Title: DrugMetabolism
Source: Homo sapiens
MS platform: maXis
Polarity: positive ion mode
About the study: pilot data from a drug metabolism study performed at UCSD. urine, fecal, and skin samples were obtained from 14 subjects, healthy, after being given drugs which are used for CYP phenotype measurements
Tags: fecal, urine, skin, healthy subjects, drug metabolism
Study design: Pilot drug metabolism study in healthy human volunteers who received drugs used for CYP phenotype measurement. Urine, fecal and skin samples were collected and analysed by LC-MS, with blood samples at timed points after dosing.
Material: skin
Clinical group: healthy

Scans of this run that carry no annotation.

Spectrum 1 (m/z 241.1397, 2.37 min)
126.052=100
223.121=12
221.054=11
207.142=9
239.091=9
221.126=7
127.054=7
222.117=7
181.117=7
123.076=6
213.098=6
165.066=6
154.103=6
189.004=6
205.121=6
128.028=6
224.128=5
109.063=5
164.085=5
105.027=5
137.043=5
156.101=5

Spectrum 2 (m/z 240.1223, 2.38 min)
240.121=100
126.053=42
163.074=31
105.030=16
223.102=13
165.086=9
205.119=8
117.085=7
162.997=6
185.222=6
164.071=5
180.134=5
194.114=5
211.089=5
127.077=4
201.046=4
113.055=4
149.085=4
216.970=4
234.147=4
128.963=4
182.088=4

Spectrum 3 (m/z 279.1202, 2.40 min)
279.121=100
139.043=19
211.047=16
223.056=12
113.056=9
194.025=8
262.139=8
216.037=8
242.044=8
258.322=8
216.106=7
221.029=7
232.093=7
99.103=7
219.040=7
149.053=6
79.050=6
138.051=6
255.946=6
134.058=5
137.058=5
145.017=5

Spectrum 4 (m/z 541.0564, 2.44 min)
271.032=100
283.152=30
156.008=22
181.047=16
273.030=13
272.040=9
284.153=7
199.066=6
337.111=5
157.013=4
281.139=3

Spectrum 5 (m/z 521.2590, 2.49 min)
521.256=100
283.155=24
337.110=18
267.156=14
281.136=12
265.141=9
261.113=9
365.140=9
271.118=8
279.119=7
237.113=6
519.207=5
167.081=5
265.109=5
233.070=5
213.102=4
307.080=4
317.114=4
291.097=4
298.177=4
182.044=4
365.098=4

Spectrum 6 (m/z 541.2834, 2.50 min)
541.284=100
283.152=38
539.184=28
249.113=23
523.278=23
337.108=17
151.036=13
225.111=11
181.049=10
267.154=9
297.168=9
297.099=8
281.137=7
343.108=7
313.097=7
167.069=7
338.103=6
226.112=6
524.274=5
249.084=5
497.235=5
451.160=5

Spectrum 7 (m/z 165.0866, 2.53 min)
165.086=100
140.033=4
109.018=4
105.013=3
105.067=3
148.067=3
149.096=3
121.099=3
100.987=3
107.040=2
137.094=2
154.991=2

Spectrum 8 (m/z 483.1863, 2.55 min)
481.260=100
303.124=41
207.101=33
205.086=27
145.047=20
483.190=16
321.139=13
103.034=12
206.087=11
339.142=10
85.024=10
267.120=10
219.102=9
267.157=9
309.125=9
257.117=8
480.214=8
235.099=8
190.062=8
124.036=8
257.142=7
309.169=7

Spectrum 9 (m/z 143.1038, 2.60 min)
125.093=100
143.105=90
97.096=63
83.079=35
125.979=9
101.091=7
98.090=6
104.003=6
121.961=6
101.932=5
125.052=5

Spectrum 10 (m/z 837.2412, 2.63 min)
285.020=100
287.018=37
156.008=17
286.024=16
249.112=12
288.024=5
267.123=5

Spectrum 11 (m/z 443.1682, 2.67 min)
443.170=100
233.075=17
441.246=12
234.080=10
361.667=6
376.655=5
159.033=5
283.150=5
185.041=5
204.098=5
285.040=5
313.117=5
250.145=4
318.207=4
273.200=4
252.096=4
383.171=4
138.993=4
159.088=4
279.144=4
351.163=4
423.203=4

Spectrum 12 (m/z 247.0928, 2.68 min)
247.094=100
105.029=25
211.132=25
187.072=24
203.120=18
231.101=18
126.093=14
132.057=13
168.146=13
189.067=13
133.063=12
154.117=11
204.078=11
175.913=11
164.081=10
173.107=10
159.099=10
199.074=9
228.150=9
145.068=9
209.047=9
222.025=9
